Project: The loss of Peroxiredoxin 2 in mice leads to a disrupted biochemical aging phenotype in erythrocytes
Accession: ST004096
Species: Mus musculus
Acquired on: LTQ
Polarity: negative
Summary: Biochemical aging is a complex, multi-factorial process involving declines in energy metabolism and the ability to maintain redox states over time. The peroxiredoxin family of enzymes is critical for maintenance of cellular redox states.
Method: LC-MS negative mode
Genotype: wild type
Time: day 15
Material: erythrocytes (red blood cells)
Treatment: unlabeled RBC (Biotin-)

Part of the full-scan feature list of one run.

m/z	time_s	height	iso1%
325.7	259	1.3e3	-
448.7	259	1.1e3	-
398.0	259	1.0e3	-
329.4	260	2.4e3	-
460.7	260	1.9e3	-
524.4	260	1.7e3	-
476.8	260	1.3e3	-
272.2	260	1.2e3	-
391.1	260	1.0e3	-
477.5	260	1.3e3	-
474.5	260	1.3e3	-
380.1	260	1.3e3	-
224.2	260	1.2e3	-
421.0	260	1.1e3	-
416.2	261	5.4e3	42
438.5	261	1.5e3	-
363.3	261	1.5e3	-
352.4	261	1.3e3	-
412.4	261	1.1e3	-
302.7	261	9.9e2	-
601.8	261	9.8e2	-
261.2	261	3.7e3	-
327.4	261	1.9e3	-
372.8	261	1.7e3	-
429.7	261	1.3e3	-
414.6	261	1.2e3	-
366.9	261	1.2e3	-
540.2	261	1.2e3	-
459.0	261	1.1e3	-
461.2	261	1.1e3	-
344.9	261	1.1e3	-
520.4	261	1.0e3	-
452.2	261	9.9e2	-
473.4	261	9.7e2	-
484.6	261	1.9e3	-
394.4	261	1.1e3	-
501.2	261	1.1e3	-
455.5	261	1.0e3	-
475.1	262	4.4e3	24
944.4	262	2.4e3	-
441.5	262	1.2e3	-
423.6	262	1.2e3	-
426.5	262	1.0e3	-
248.1	262	2.5e3	-
551.3	262	1.0e3	-
534.2	263	8.7e3	25
399.3	263	2.0e3	-
275.1	263	1.6e3	-
639.1	263	1.6e3	-
258.3	263	1.2e3	-
274.2	263	1.0e3	-
617.6	263	2.3e3	63
639.9	263	2.0e3	65
516.4	263	1.3e3	-
641.1	264	2.4e3	53
340.3	264	1.1e3	-
693.7	264	1.1e3	-
498.3	264	1.0e3	-
225.1	264	3.4e3	-
396.4	264	2.2e3	-
350.5	264	1.9e3	-
259.1	264	1.5e3	-
367.4	264	1.5e3	-
494.1	264	1.1e3	-
368.6	264	1.0e3	-
374.8	265	3.3e3	-
142.2	265	1.9e3	-
524.7	265	1.5e3	49
500.5	265	1.3e3	-
408.7	265	1.2e3	-
358.0	265	1.2e3	-
493.3	265	9.9e2	-
398.7	265	2.3e3	-
373.2	265	1.9e3	-
265.0	265	1.7e3	-
456.7	265	1.5e3	-
314.3	265	1.5e3	-
415.4	265	1.2e3	-
480.1	265	1.1e3	-
451.4	265	1.0e3	-
560.7	265	9.9e2	-
524.0	266	1.9e3	-
429.3	266	1.3e3	-
416.3	266	1.1e3	-
476.5	266	1.0e3	-
406.6	266	1.0e3	-
489.5	266	1.0e3	-
206.2	266	4.7e3	-
371.3	266	1.4e3	-
384.5	266	1.3e3	-
426.5	266	1.2e3	-
436.7	266	1.1e3	-
434.1	266	1.1e3	-
370.2	266	1.1e3	-
302.2	266	1.1e3	-
643.9	266	1.0e3	-
361.3	266	2.2e3	-
335.6	266	1.3e3	-
345.5	266	1.2e3	-
620.8	266	1.1e3	-
286.6	267	2.4e3	-
440.9	267	1.5e3	-
539.3	267	1.0e3	53
304.2	267	9.8e2	-
347.3	267	1.2e4	-
361.9	267	9.8e3	28
431.9	267	4.2e3	38
257.2	267	3.3e3	-
285.3	267	2.8e3	-
537.8	267	2.1e3	-
286.0	267	2.1e3	-
314.6	267	1.7e3	-
266.5	267	1.5e3	-
431.2	267	1.5e3	-
454.0	267	1.3e3	-
400.4	267	1.2e3	-
537.2	267	1.2e3	-
242.3	268	3.1e3	-
407.2	268	1.2e3	-
478.9	268	1.2e3	-
705.0	268	1.1e3	54
239.1	268	5.8e3	-
364.3	268	2.5e3	-
344.7	268	1.3e3	-
357.5	268	1.3e3	-
390.9	268	1.2e3	-
236.2	268	1.0e3	-
332.5	269	1.9e3	-
329.6	269	1.7e3	-
354.5	269	1.3e3	-
216.2	269	1.1e3	-
322.6	269	1.1e3	-
385.8	269	1.0e3	-
308.6	269	1.6e3	-
523.3	269	1.1e3	-
586.0	269	1.0e3	-
106.0	270	9.1e3	-
286.9	270	2.3e3	-
395.0	270	1.7e3	-
374.6	270	1.4e3	-
378.5	270	1.4e3	-
616.7	270	1.3e3	-
456.4	270	1.2e3	-
479.4	270	1.0e3	-
326.5	270	2.0e3	-
264.3	270	1.9e3	-
517.1	270	1.5e3	-
462.7	270	1.4e3	-
468.7	270	1.1e3	-
499.6	270	1.1e3	-
310.6	270	1.1e3	-
504.9	270	1.0e3	-
544.1	270	1.0e3	-
334.6	271	7.1e3	-
250.2	271	1.9e3	-
528.2	271	1.9e3	-
308.3	271	1.6e3	-
520.8	271	1.5e3	-
414.7	271	1.5e3	-
300.4	271	1.4e3	-
475.9	271	1.3e3	-
522.3	271	1.3e3	-
357.8	271	1.3e3	-
481.7	271	1.3e3	-
302.6	271	1.2e3	-
480.5	271	1.1e3	-
447.5	271	1.1e3	-
289.1	271	1.1e3	-
376.1	271	1.1e3	-
572.6	271	9.7e2	-
478.3	271	2.0e3	-
396.3	271	1.6e3	-
339.4	271	1.3e3	-
522.7	271	1.2e3	-
386.7	271	1.1e3	-
393.8	271	1.0e3	-
552.8	271	1.0e3	-
454.9	271	1.0e3	-
471.7	271	9.8e2	-
440.5	271	4.5e3	-
484.6	271	3.2e3	-
476.5	271	1.8e3	-
501.8	271	1.8e3	-
427.5	271	1.6e3	-
424.0	271	1.2e3	-
398.6	271	1.1e3	-
489.3	271	1.0e3	-
373.2	272	2.2e3	-
301.1	272	1.6e3	-
525.2	272	1.5e3	36
274.8	272	1.4e3	-
434.2	272	1.4e3	-
365.4	272	1.3e3	-
547.2	272	1.1e3	-
419.5	272	1.1e3	-
457.3	272	6.1e3	44
228.3	272	3.9e3	-
577.9	272	2.9e3	43
343.2	272	2.3e3	-
370.5	272	2.1e3	30
